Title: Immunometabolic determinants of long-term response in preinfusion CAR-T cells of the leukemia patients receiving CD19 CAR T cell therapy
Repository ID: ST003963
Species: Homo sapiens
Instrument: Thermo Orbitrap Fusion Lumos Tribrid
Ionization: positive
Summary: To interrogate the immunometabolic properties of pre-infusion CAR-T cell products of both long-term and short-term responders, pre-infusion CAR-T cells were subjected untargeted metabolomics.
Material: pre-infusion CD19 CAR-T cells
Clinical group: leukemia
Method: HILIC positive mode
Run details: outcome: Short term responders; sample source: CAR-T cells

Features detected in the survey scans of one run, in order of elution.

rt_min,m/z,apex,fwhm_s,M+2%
10.10,104.071,3.6e5,97,-
10.12,96.044,4.6e5,7,-
10.14,129.102,3.8e5,3,-
10.15,74.096,8.7e5,28,-
10.15,87.092,6.3e5,6,-
10.17,178.284,1.6e5,2,-
10.21,96.044,4.8e5,4,-
10.21,83.060,4.0e5,4,-
10.21,98.071,1.2e5,3,-
10.26,96.044,4.7e5,9,-
10.34,83.060,4.1e5,8,-
10.37,87.092,6.9e5,12,-
10.38,371.101,1.4e5,180,-
10.40,96.044,4.8e5,4,-
10.40,98.071,2.7e5,2,-
10.40,124.087,1.5e5,4,-
10.41,90.091,5.4e5,12,-
10.42,129.102,4.4e5,17,-
10.46,123.055,1.2e6,43,-
10.48,87.092,6.8e5,4,-
10.50,129.102,4.4e5,7,-
10.50,96.044,4.2e5,7,-
10.51,87.092,7.0e5,2,-
10.53,98.071,4.5e5,2,-
10.55,90.091,4.9e5,8,-
10.62,165.965,1.2e5,51,-
10.63,104.071,3.7e5,19,-
10.64,96.044,4.8e5,7,-
10.65,129.102,3.9e5,5,-
10.68,371.316,1.3e5,162,-
10.70,536.165,6.6e5,477,-
10.70,98.071,2.7e5,3,-
10.71,327.008,4.3e5,146,-
10.71,137.071,1.6e5,82,-
10.72,329.005,3.9e5,147,-
10.73,96.044,5.3e5,3,-
10.73,154.977,3.4e5,128,-
10.75,90.091,5.4e5,6,-
10.76,163.968,1.9e5,78,-
10.77,83.060,4.6e5,24,-
10.78,129.102,4.8e5,11,-
10.79,74.096,7.5e5,14,-
10.79,175.001,2.3e5,146,-
10.80,204.995,1.7e5,79,-
10.82,122.096,1.0e6,46,-
10.82,90.091,6.5e5,5,-
10.82,201.996,1.0e5,7,-
10.84,104.071,4.1e5,13,-
10.84,198.951,1.1e5,59,-
10.85,125.071,4.1e5,98,-
10.85,331.002,1.5e5,114,-
10.87,196.004,2.1e5,124,-
10.88,122.096,1.1e6,5,-
10.88,90.091,6.8e5,11,-
10.88,96.044,6.1e5,10,-
10.88,127.087,4.5e5,51,-
10.88,139.050,1.0e5,76,-
10.89,114.091,2.6e5,111,-
10.89,199.108,1.0e5,96,-
10.93,100.076,3.7e5,130,-
10.94,137.071,1.5e5,9,-
10.96,122.096,1.1e6,5,-
10.98,129.102,4.9e5,10,-
10.98,142.035,4.0e5,25,-
10.99,126.055,4.9e5,82,-
11.03,111.055,4.3e5,122,-
11.05,83.060,4.9e5,6,-
11.06,96.044,6.8e5,10,-
11.06,95.060,3.0e5,222,-
11.06,193.064,1.2e5,68,-
11.07,280.954,1.3e5,62,-
11.08,113.071,4.4e5,113,-
11.08,99.055,3.3e5,127,-
11.08,155.082,2.6e5,117,-
11.08,119.060,9.9e4,67,-
11.08,90.091,7.2e5,7,-
11.11,305.967,1.5e5,62,-
11.11,199.169,1.0e5,140,-
11.12,137.071,1.9e5,62,-
11.14,354.867,1.2e5,53,-
11.16,122.096,1.2e6,11,-
11.16,145.097,5.3e5,114,-
11.16,113.071,4.7e5,13,-
11.16,88.076,2.7e5,135,-
11.16,83.060,4.8e5,7,-
11.17,100.076,4.1e5,39,-
11.17,195.968,2.1e5,39,-
11.18,96.044,6.6e5,8,-
11.20,130.159,1.1e6,18,-
11.20,83.060,5.3e5,6,-
11.20,189.123,1.4e5,113,-
11.20,134.071,1.2e5,63,-
11.21,122.096,1.1e6,2,-
11.21,215.139,1.7e5,88,-
11.21,135.055,1.3e5,68,-
11.22,129.102,5.9e5,16,-
11.22,127.087,5.1e5,23,-
11.22,185.092,2.5e5,105,-
11.22,167.081,1.4e5,74,-
11.23,90.091,7.7e5,6,-
11.23,114.055,1.8e5,98,-
11.23,89.071,1.1e5,109,-
11.23,174.132,1.0e5,72,-
11.23,170.081,9.7e4,90,-
11.23,125.071,4.3e5,33,-
11.24,130.159,9.8e5,2,-
11.24,74.096,8.1e5,26,-
11.24,201.123,4.6e5,177,-
11.24,160.116,2.1e5,79,-
11.24,139.050,1.2e5,12,-
11.25,93.021,2.3e5,88,-
11.25,141.102,1.3e5,84,-
11.26,132.102,2.6e5,217,-
11.26,315.964,1.7e5,42,-
11.27,90.091,7.4e5,2,-
11.28,177.958,2.3e5,46,-
11.30,163.133,1.3e5,143,-
11.31,90.091,7.2e5,3,-
11.31,96.044,7.2e5,7,-
11.31,98.071,1.7e5,5,-
11.31,332.885,9.7e4,55,-
11.32,74.096,7.1e5,4,-
11.33,129.102,5.5e5,5,-
11.33,83.060,5.2e5,8,-
11.33,275.935,3.3e5,52,-
11.33,109.076,2.1e5,67,-
11.34,122.096,1.2e6,5,-
11.34,104.071,4.7e5,34,-
11.34,99.055,3.3e5,9,-
11.34,187.108,3.2e5,72,-
11.34,335.947,1.3e5,29,-
11.34,234.957,1.5e5,56,-
11.34,256.890,1.4e5,46,-
11.34,256.965,1.2e5,26,-
11.35,74.096,7.7e5,6,-
11.35,126.055,4.6e5,7,-
11.35,114.091,2.9e5,63,-
11.36,237.979,3.3e5,41,-
11.36,282.014,1.3e5,46,-
11.36,103.087,1.3e5,71,-
11.37,72.044,2.1e5,104,-
11.37,158.996,9.9e4,33,-
11.38,180.979,6.1e5,38,-
11.38,218.984,5.3e5,45,-
11.38,182.032,2.1e5,37,-
11.38,139.018,1.2e5,12,-
11.38,116.986,1.1e5,34,-
11.38,351.919,9.7e4,23,-
11.39,87.092,9.7e5,73,-
11.39,218.934,2.0e5,42,-
11.39,104.992,1.9e5,68,-
11.39,248.106,1.1e5,65,-
11.41,214.988,1.6e5,94,-
11.42,242.983,2.2e5,79,-
11.43,200.023,1.1e6,39,-
11.43,90.091,8.3e5,7,-
11.43,96.044,6.8e5,8,-
11.43,97.991,2.3e5,38,-
11.43,98.071,1.9e5,4,-
11.43,193.930,1.5e5,57,-
11.43,154.005,1.2e5,37,-
11.44,129.102,5.7e5,6,-
11.44,196.951,1.9e5,44,-
11.44,199.039,1.5e5,33,-
11.44,139.087,1.4e5,74,-
11.45,127.087,5.0e5,19,-
11.45,111.055,4.3e5,26,-
11.45,162.076,1.3e5,107,-
11.45,198.990,9.7e4,40,-
11.46,197.001,1.2e6,51,-
11.46,173.985,2.9e5,43,-
11.46,98.975,2.2e5,37,-
11.46,262.982,2.1e5,36,-
11.46,187.144,1.3e5,85,-
11.46,153.979,1.2e5,43,-
11.46,127.050,1.0e5,52,-
11.47,297.991,3.9e5,29,-
11.47,199.999,2.8e5,69,-
11.47,313.964,2.0e5,30,-
11.47,139.018,1.2e5,13,-
11.49,74.096,7.5e5,3,-
11.49,217.105,1.3e5,67,-
11.49,338.968,1.2e5,23,-
11.49,153.066,1.2e5,119,-
11.49,291.907,1.7e5,99,-
11.49,253.951,1.2e5,62,-
11.49,143.995,1.1e5,38,-
11.49,113.964,1.0e5,34,-
11.50,158.972,1.8e5,60,-
11.50,131.081,1.5e5,120,-
11.50,125.056,1.4e5,113,-
11.50,234.907,1.2e5,39,-
11.51,96.044,6.6e5,4,-
11.51,101.107,4.0e5,112,-
11.51,175.108,1.1e5,99,-
11.51,159.016,9.7e4,36,-
11.52,129.102,5.8e5,9,-
11.52,113.071,4.9e5,34,-
11.52,126.055,4.6e5,16,-
11.53,173.128,1.1e6,110,-
11.53,149.071,1.6e5,89,-
11.53,171.076,1.2e5,109,-
11.53,126.066,1.2e5,84,-
11.54,145.134,7.2e5,90,-
11.54,104.071,4.4e5,11,-
11.54,132.121,2.5e5,73,-
11.54,125.036,1.7e5,99,-
11.56,74.096,7.6e5,4,-
11.57,151.097,2.7e5,79,-
11.58,96.044,6.9e5,4,-
11.58,83.060,5.3e5,15,-
11.58,74.060,1.7e5,72,-
11.58,90.091,7.3e5,3,-
11.59,438.379,1.5e5,7,-
11.59,482.405,1.0e5,7,-
11.62,96.044,6.3e5,3,-
11.63,274.274,4.1e5,10,-
11.63,256.300,1.4e5,7,-
11.63,290.269,1.1e5,11,-
11.63,214.253,1.1e5,7,-
11.63,172.133,1.0e5,36,-
11.64,200.201,1.7e5,24,-
11.65,150.091,1.6e5,46,-
11.65,149.023,1.4e5,17,-
11.66,187.225,8.4e5,18,-
11.66,104.071,4.4e5,44,-
11.66,391.284,2.1e5,8,-
11.66,116.107,1.2e5,64,-
11.67,142.159,1.6e5,11,-
11.67,124.087,1.0e5,16,-
11.68,96.044,6.0e5,6,-
11.68,131.162,2.0e5,30,-
11.72,126.055,3.7e5,19,-
11.72,137.059,1.6e5,136,-
11.76,87.092,5.4e5,4,-
11.76,96.044,4.7e5,4,-
11.79,74.096,7.2e5,7,-
11.80,262.907,1.8e5,27,-
11.82,87.092,5.8e5,5,-
11.82,83.060,5.4e5,3,-
11.82,96.044,4.9e5,4,-
11.83,680.480,2.3e5,10,-
11.84,663.454,9.2e5,11,12
11.88,241.023,1.1e5,35,-
11.89,236.998,3.2e5,41,-
11.89,85.076,2.0e5,2,-
11.90,87.092,5.0e5,7,-
11.92,83.060,5.4e5,8,-
11.92,142.948,4.8e5,41,-
11.95,164.930,1.6e5,36,-
11.97,118.086,1.1e6,10,-
11.99,96.044,3.8e5,4,-
12.03,87.092,3.7e5,2,-
12.03,381.100,2.1e5,42,-
12.04,130.159,1.1e6,4,-
12.05,74.096,7.1e5,21,-
12.07,83.060,5.0e5,5,-
12.08,130.159,1.2e6,3,-
12.09,124.087,1.7e5,3,-
12.11,87.092,3.8e5,174,-
12.16,118.086,9.0e5,36,-
12.16,124.087,2.1e5,3,-
12.28,83.060,4.8e5,3,-
12.29,122.096,1.2e6,7,-
12.29,74.096,7.2e5,10,-
12.30,131.118,9.7e5,10,-
12.35,83.060,4.9e5,4,-
12.41,85.076,3.9e5,2,-
12.41,124.087,2.3e5,2,-
12.42,83.060,5.4e5,10,-
12.43,131.118,8.5e5,14,-
12.46,124.087,4.5e5,2,-
12.46,98.071,2.5e5,3,-
12.48,130.159,9.0e5,12,-
12.48,107.967,1.2e5,69,-
12.56,85.076,1.0e6,2,-
12.56,124.087,6.3e5,3,-
12.56,98.071,3.1e5,3,-
12.64,83.060,5.9e5,11,-
12.64,98.071,4.1e5,7,-
12.68,131.118,8.0e5,5,-
12.69,85.076,7.6e5,8,-
12.69,110.071,1.7e5,8,-
12.69,266.173,1.3e5,121,-
12.72,124.087,1.1e6,2,-
12.74,131.118,7.4e5,4,-
12.77,162.907,1.1e5,74,-
12.79,131.118,7.6e5,3,-
12.80,98.071,1.1e6,4,-
12.86,98.071,7.3e5,6,-
12.87,131.118,7.9e5,7,-
12.95,239.106,1.3e5,21,-
12.99,131.118,7.8e5,6,-
13.00,311.148,9.7e4,75,-
13.01,98.071,9.6e5,2,-
13.04,179.093,1.1e5,6,-
13.06,163.098,1.8e5,7,-
13.08,112.087,2.3e5,6,-
13.09,74.096,8.6e5,49,-
13.14,131.118,7.8e5,7,-
13.14,114.091,4.3e5,65,-
13.25,140.082,3.5e5,5,-
13.27,313.164,1.0e5,108,-
13.28,131.118,7.6e5,7,-
13.28,214.984,1.2e5,50,-
13.32,130.159,1.1e6,41,-
13.35,153.113,1.0e5,5,-
13.36,110.071,3.1e5,5,-
13.36,149.082,9.7e4,5,-
13.37,98.071,1.0e6,5,-
13.37,83.060,9.0e5,38,-
13.40,74.096,9.9e5,20,-
13.41,131.118,7.8e5,7,-
13.44,97.065,4.6e5,66,-
13.45,98.071,1.2e6,2,-
13.46,110.071,3.5e5,6,-
13.46,112.087,2.5e5,5,-
13.46,163.098,1.7e5,5,-
13.46,107.060,1.1e5,21,-
13.47,131.118,7.7e5,6,-
13.48,98.071,1.2e6,3,-
13.48,124.052,1.0e6,3,-
13.49,122.071,3.9e5,6,-
13.51,130.159,1.2e6,12,-
13.53,124.052,9.8e5,4,-
13.57,81.045,6.4e5,30,-
13.57,140.082,3.8e5,4,-
13.61,124.052,1.0e6,4,-
13.64,74.096,1.1e6,13,-
13.67,122.071,3.8e5,6,-
13.67,112.087,2.8e5,10,-
13.67,136.087,1.7e5,6,-
13.67,149.082,1.4e5,11,-
13.67,137.082,1.3e5,14,-
13.67,153.114,1.2e5,9,-
13.67,176.093,1.1e5,3,-
13.67,190.109,9.7e4,5,-
13.69,124.052,9.7e5,7,-
13.69,131.118,7.4e5,17,-
13.71,178.284,1.5e5,12,-
13.73,125.107,1.2e6,35,-
13.76,297.170,1.0e5,104,-
13.83,99.055,7.1e5,4,-
13.83,176.093,9.8e4,2,-
13.84,153.113,1.7e5,2,-
13.84,178.109,1.3e5,2,-
13.84,192.124,1.0e5,2,-
13.86,343.174,1.1e5,116,-
13.87,124.052,9.2e5,5,-
13.88,154.072,9.9e4,97,-
13.89,114.091,5.9e5,53,-
13.91,96.056,1.1e5,22,-
13.92,83.060,1.2e6,31,-
13.92,99.055,8.8e5,2,-
13.92,113.071,8.4e5,3,-
13.92,101.071,6.7e5,3,-
13.92,140.082,4.7e5,4,-
13.92,122.071,4.3e5,3,-
13.92,163.098,2.7e5,4,-
13.92,101.034,1.4e5,13,-
13.92,190.109,1.2e5,6,-
13.92,161.082,1.0e5,6,-
13.92,138.102,1.0e5,13,-
13.94,124.052,8.9e5,5,-
14.00,128.082,1.1e5,70,-
14.00,83.060,9.6e5,7,-
14.00,122.081,9.9e4,76,-
14.03,138.091,6.0e5,55,-
14.05,124.052,9.9e5,7,-
14.08,406.244,9.9e4,13,-
14.10,161.082,1.1e5,11,-
14.10,179.093,1.0e5,11,-
14.10,216.123,9.6e4,35,-
14.12,100.076,1.2e6,64,-
14.13,131.118,7.8e5,52,-
14.14,124.052,9.4e5,2,-
14.15,83.060,1.1e6,7,-
14.16,110.071,5.8e5,8,-
14.16,122.071,5.5e5,8,-
14.16,149.082,2.4e5,2,-
14.16,190.109,1.8e5,6,-
14.16,101.035,1.5e5,7,-
14.16,96.056,1.2e5,17,-
14.16,397.350,1.0e5,4,-
14.19,235.169,1.1e5,90,-
14.20,86.079,1.5e5,9,-
14.21,350.217,1.0e5,60,-
14.23,124.052,9.4e5,10,-
14.23,281.138,1.0e5,83,-
14.24,295.153,1.1e5,55,-
14.24,410.239,1.1e5,19,-
14.25,83.060,1.2e6,7,-
14.25,112.087,4.4e5,2,-
14.25,126.103,4.0e5,5,-
14.25,153.114,2.0e5,5,-
14.25,136.087,1.8e5,5,-
14.25,138.102,1.4e5,7,-
14.30,286.165,1.1e5,75,-
14.33,124.052,9.5e5,3,-
14.33,323.148,1.0e5,9,-
